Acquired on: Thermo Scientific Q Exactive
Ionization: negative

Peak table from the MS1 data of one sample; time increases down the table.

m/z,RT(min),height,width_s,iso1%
337.167,2.72,2.4e5,7,-
501.415,2.72,2.2e5,5,-
467.242,2.72,1.6e5,7,-
359.046,2.72,1.5e5,4,-
271.119,2.72,1.4e5,11,-
637.541,2.72,1.2e5,6,-
343.993,2.72,1.1e5,4,-
437.240,2.73,3.9e5,5,20
336.661,2.73,3.5e5,9,-
456.168,2.73,3.1e5,5,-
357.301,2.73,3.0e5,6,-
454.171,2.73,2.7e5,6,-
262.620,2.73,2.2e5,6,-
404.299,2.73,1.9e5,2,-
224.032,2.73,1.6e5,4,-
362.183,2.73,1.5e5,5,-
209.097,2.73,1.4e5,7,-
375.159,2.73,1.3e5,9,-
515.430,2.73,1.1e5,5,-
127.112,2.73,1.1e5,4,-
417.048,2.73,7.7e5,4,27
359.165,2.73,6.8e5,8,25
437.289,2.73,6.4e5,6,26
417.587,2.73,5.6e5,4,-
483.272,2.73,5.5e5,5,31
225.025,2.73,4.3e5,6,-
111.979,2.73,4.1e5,3,-
345.149,2.73,3.7e5,9,26
243.196,2.73,2.6e5,5,-
299.026,2.73,2.4e5,7,-
532.366,2.73,2.4e5,5,43
420.248,2.73,1.8e5,5,-
314.142,2.73,1.8e5,4,-
560.398,2.73,1.6e5,5,-
481.256,2.73,1.5e5,3,-
641.571,2.73,1.4e5,4,-
116.928,2.73,1.4e5,20,-
321.170,2.73,1.4e5,6,-
283.111,2.73,1.2e5,9,-
400.306,2.73,1.2e5,6,-
405.207,2.74,8.7e5,6,29
417.594,2.74,8.0e5,6,23
417.055,2.74,6.1e5,6,-
213.149,2.74,5.5e5,5,-
361.187,2.74,4.6e5,6,-
881.400,2.74,3.8e5,5,53
373.258,2.74,2.7e5,6,-
76.970,2.74,2.6e5,30,-
121.032,2.74,2.1e5,4,-
237.149,2.74,1.9e5,6,-
363.164,2.74,1.5e5,4,-
97.948,2.74,1.5e5,2,-
463.306,2.74,1.5e5,5,-
493.173,2.74,1.4e5,3,-
299.080,2.74,1.4e5,2,-
401.290,2.74,1.3e5,5,-
283.417,2.74,1.1e5,9,-
161.009,2.74,7.9e5,13,-
224.027,2.74,7.8e5,4,-
461.290,2.74,5.3e5,6,-
265.074,2.74,4.8e5,41,-
473.383,2.74,3.9e5,4,34
225.092,2.74,3.8e5,5,-
415.306,2.74,3.6e5,6,-
420.296,2.74,3.2e5,6,-
314.974,2.74,2.8e5,7,-
133.991,2.74,2.7e5,6,-
487.400,2.74,2.5e5,6,-
258.116,2.74,2.3e5,16,-
459.332,2.74,2.3e5,5,-
633.509,2.74,2.2e5,6,-
274.950,2.74,2.2e5,7,-
397.185,2.74,2.2e5,4,-
166.050,2.74,1.6e5,5,-
669.162,2.74,1.6e5,5,-
190.014,2.74,1.6e5,7,-
349.086,2.74,1.5e5,4,-
476.276,2.74,1.5e5,4,-
410.221,2.74,1.1e5,3,-
556.331,2.74,1.1e5,7,-
393.277,2.75,8.4e5,5,22
179.038,2.75,6.0e5,56,-
112.980,2.75,4.9e5,7,-
111.975,2.75,4.7e5,7,-
178.844,2.75,4.5e5,9,-
619.255,2.75,3.5e5,3,-
135.971,2.75,3.1e5,14,-
115.920,2.75,2.7e5,24,-
611.524,2.75,2.4e5,6,-
447.062,2.75,2.2e5,9,-
309.101,2.75,1.6e5,2,-
124.991,2.75,1.5e5,7,-
509.168,2.75,1.2e5,2,-
225.007,2.75,1.2e5,3,-
360.981,2.75,5.5e5,6,-
172.991,2.75,3.7e5,6,-
242.055,2.75,1.1e5,5,-
188.075,2.76,5.5e5,5,-
136.991,2.76,3.8e5,7,-
257.239,2.76,3.8e5,7,-
